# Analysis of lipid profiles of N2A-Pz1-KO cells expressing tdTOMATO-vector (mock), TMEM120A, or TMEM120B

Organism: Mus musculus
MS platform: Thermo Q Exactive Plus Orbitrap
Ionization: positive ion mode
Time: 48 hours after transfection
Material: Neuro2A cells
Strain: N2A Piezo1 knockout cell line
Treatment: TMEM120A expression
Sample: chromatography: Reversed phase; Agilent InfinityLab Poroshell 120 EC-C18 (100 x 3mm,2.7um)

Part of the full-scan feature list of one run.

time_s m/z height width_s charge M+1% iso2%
591 510.3548 1.8e6 11 1 28 5
591 428.3729 1.7e6 10 1 31 4
592 654.4330 1.2e6 10 1 37 9
592 556.3964 6.0e6 11 1 29 5
592 578.3783 2.1e6 10 1 32 6
595 530.3234 6.1e6 12 1 30 5
598 440.3130 4.0e6 12 1 24 3
599 548.3703 3.1e6 22 1 32 6
602 508.3756 1.2e7 12 1 29 4
602 530.3572 1.7e6 12 - - -
602 536.3704 1.3e6 13 1 29 -
604 582.4122 1.2e6 13 - - -
607 506.3238 1.1e7 15 1 28 5
610 466.3288 1.1e6 13 1 27 -
611 738.4247 2.2e6 12 1 40 10
611 724.4091 2.2e6 13 1 41 -
611 682.3623 1.1e6 11 1 37 10
611 654.3310 5.5e6 11 1 39 7
611 637.3044 3.7e6 11 1 36 8
611 659.2862 1.3e6 10 1 37 8
614 396.3103 1.1e6 11 1 23 4
618 524.3706 4.7e7 12 1 29 5
618 546.3523 8.7e6 13 1 29 5
625 482.3237 1.1e7 12 1 25 4
625 504.3059 1.2e6 13 1 26 -
626 696.4800 4.2e6 11 1 37 9
626 532.3390 1.8e6 12 1 30 6
627 550.3861 1.4e7 13 1 32 6
627 572.3680 3.0e6 11 1 31 6
633 440.4093 1.1e6 12 - - -
633 348.2741 9.0e5 12 - - -
634 353.2657 5.1e6 12 - - -
634 331.2838 4.4e6 12 1 21 2
634 313.2732 1.6e6 12 1 20 -
635 508.3396 1.4e7 17 1 29 5
635 348.3104 2.8e6 12 1 22 2
636 722.4958 2.0e6 15 1 41 9
636 354.2690 1.1e6 12 1 10 -
639 530.3213 1.9e6 17 1 26 -
643 510.3913 1.3e7 12 1 29 5
643 532.3732 2.2e6 11 1 28 5
645 584.4279 1.1e6 12 1 34 7
646 339.2889 1.0e6 12 - - -
646 379.2813 3.3e6 12 1 25 -
647 374.3260 3.5e6 11 1 23 -
647 357.2994 2.8e6 12 1 22 2
650 408.3679 8.8e6 11 1 24 3
650 391.3412 6.8e6 11 1 25 3
650 413.3231 1.4e7 12 1 24 3
651 436.3991 1.4e6 11 1 26 4
651 468.3443 3.0e6 12 1 25 3
651 534.3549 2.1e6 13 1 31 5
653 682.5009 9.1e5 12 - - -
655 473.4308 1.0e6 11 - - -
660 346.2736 4.7e6 11 1 26 3
660 351.2289 1.5e6 11 1 26 -
661 417.3568 9.4e5 13 1 27 -
661 439.3388 2.6e6 13 1 26 4
661 434.3835 2.1e6 14 1 27 16
663 322.2736 2.8e6 12 1 23 2
663 327.2289 1.8e6 9 1 22 2
664 577.1703 1.8e7 12 1 34 5
664 664.2749 1.4e6 12 1 40 10
669 552.4018 1.5e6 12 1 31 6
670 473.4307 1.1e6 12 1 31 5
671 334.3311 8.3e6 12 - - -
671 406.3521 9.5e5 12 - - -
672 339.2864 1.6e7 12 1 22 2
672 317.3046 1.4e7 12 1 21 2
672 335.3344 1.8e6 11 1 9 -
672 724.5114 1.6e6 16 1 44 10
672 655.5838 9.2e5 9 1 40 11
675 348.2891 3.0e6 15 - - -
681 353.2446 8.6e5 16 1 27 -
681 306.2763 1.0e6 15 1 19 -
682 578.4174 1.1e6 16 - - -
683 360.3467 5.3e6 12 1 23 3
683 343.3202 4.3e6 12 1 23 3
684 365.3021 5.1e6 12 1 23 3
685 310.3100 1.1e6 12 1 23 3
686 536.3707 3.8e6 15 1 31 -
686 381.2969 3.6e6 13 1 24 -
687 376.3417 3.3e6 12 1 24 3
687 359.3152 3.6e6 12 1 23 3
688 341.3047 1.0e6 13 1 22 -
688 432.3315 3.6e6 12 1 25 3
689 437.2868 9.6e5 12 1 26 -
692 357.3471 9.0e5 12 - - -
695 327.2266 1.1e6 12 - - -
700 436.3992 1.0e7 11 1 27 -
700 419.3725 6.3e6 11 1 28 -
700 467.3508 8.8e5 10 1 26 5
700 464.4304 1.3e6 11 1 28 3
701 441.3543 1.0e7 13 1 28 4
703 350.3048 1.3e6 11 - - -
703 610.4071 9.1e5 15 - - -
707 391.2837 1.2e7 12 1 27 3
707 478.3885 6.1e6 12 1 32 6
707 492.4041 3.9e6 12 1 32 6
707 413.2657 1.8e6 11 1 26 3
707 436.3419 1.5e6 12 1 27 -
709 736.5112 5.5e6 13 1 41 10
711 371.3151 8.1e6 12 1 24 3
711 458.4198 3.2e6 12 1 31 -
711 388.3416 2.3e6 11 1 25 -
711 393.2966 1.6e6 12 1 27 -
711 312.3255 1.1e6 25 - - -
711 325.3096 1.7e6 12 1 24 3
711 416.3728 1.3e6 12 1 27 3
711 365.3022 8.9e5 11 - - -
712 472.4355 2.0e6 12 1 32 -
714 678.9028 4.6e6 11 2 76 -
715 341.3522 8.8e5 12 1 26 -
716 679.9058 1.5e6 11 - - -
717 762.5269 2.3e6 13 1 47 10
720 577.3633 1.6e6 11 2 68 -
720 1153.7194 9.8e5 11 1 69 27
722 360.2893 2.4e6 10 1 23 -
722 606.4486 1.3e6 15 1 35 8
722 390.3935 1.1e6 11 1 26 -
722 367.3176 1.4e7 12 1 23 2
722 345.3358 1.4e7 12 1 23 3
722 362.3623 1.2e7 12 1 23 3
723 711.6464 9.1e5 9 - - -
727 336.2894 3.5e6 11 1 23 -
727 319.2627 1.0e6 11 1 23 -
730 312.2892 9.8e5 11 1 21 -
731 540.4253 4.5e6 12 1 33 6
731 383.3989 3.0e6 13 1 25 5
731 774.2799 1.7e6 35 1 32 -
732 722.5320 1.6e6 12 1 44 11
733 338.3412 3.3e7 12 1 25 3
733 675.6753 1.3e6 7 1 46 11
733 360.3231 1.0e7 10 1 24 3
733 400.3779 8.8e5 12 - - -
737 460.3627 7.1e6 11 1 27 -
737 465.3181 1.9e6 10 - - -
738 362.3047 2.3e6 11 1 25 -
739 488.3940 9.7e5 12 1 28 -
742 734.4957 1.0e6 15 1 45 9
744 852.5583 1.5e6 16 - - -
744 876.5584 1.4e6 11 1 50 -
745 441.2969 1.6e6 22 1 30 -
745 350.3023 1.5e6 10 1 26 -
745 692.9181 1.4e6 9 2 76 -
745 575.5027 9.9e5 17 1 40 -
747 764.5423 3.9e6 15 1 48 -
748 328.3204 1.4e7 11 1 22 -
748 338.3047 9.3e5 18 - - -
748 506.4199 4.8e6 19 - - -
750 419.3149 1.2e7 22 1 29 5
750 520.4354 2.8e6 20 1 38 -
750 625.5181 1.8e6 14 - - -
750 507.4232 1.7e6 19 1 18 -
750 903.5772 2.7e6 14 - - -
750 760.5112 9.2e5 17 1 45 10
751 907.5292 1.3e6 13 1 58 -
752 902.5739 5.4e6 13 - - -
752 675.5425 4.9e6 12 1 41 10
752 882.5688 2.1e6 26 1 53 15
752 464.3728 1.7e6 22 - - -
753 759.5863 1.9e6 11 - - -
754 780.5371 6.6e6 27 1 45 13
755 570.5465 1.3e6 12 1 40 -
755 678.5057 2.8e7 13 1 41 9
755 339.2888 2.1e6 16 1 23 3
755 700.4875 1.9e6 10 1 40 9
755 353.3407 9.7e5 12 1 26 18
757 792.5736 3.3e6 17 - - -
758 608.4640 4.8e6 14 1 37 -
758 522.5965 1.2e6 12 1 37 8
758 797.5289 1.2e6 14 1 48 13
758 775.5471 2.1e6 14 1 51 13
758 757.5366 1.1e6 13 1 48 15
759 793.5770 1.6e6 16 1 24 -
761 878.5740 1.3e6 19 - - -
761 634.4796 9.2e5 14 - - -
762 855.5771 1.6e6 12 1 23 5
762 859.5292 9.5e5 9 1 48 -
763 342.3360 2.5e6 11 1 25 3
763 854.5737 3.2e6 12 - - -
764 703.5644 1.1e6 15 - - -
764 364.3202 1.1e6 10 1 24 -
766 701.5580 1.2e7 15 1 43 -
766 806.5527 3.3e6 24 1 47 -
766 578.5215 1.8e6 14 1 21 4
766 749.5315 1.2e6 12 1 46 12
767 340.3567 1.3e6 12 1 29 -
767 880.5895 1.2e7 15 1 51 -
767 863.5630 5.0e6 15 1 49 -
767 885.5450 2.3e6 15 1 55 -
767 726.5029 1.4e6 10 1 45 9
768 704.5211 4.1e7 13 1 43 10
768 766.5578 6.2e6 15 1 45 11
768 577.5181 4.5e6 14 - - -
768 750.5629 1.2e6 15 1 46 14
769 762.5266 1.0e7 15 1 46 11
769 603.5337 7.2e6 17 1 42 10
769 689.5581 6.2e6 12 1 45 10
769 882.5957 1.9e6 14 1 21 6
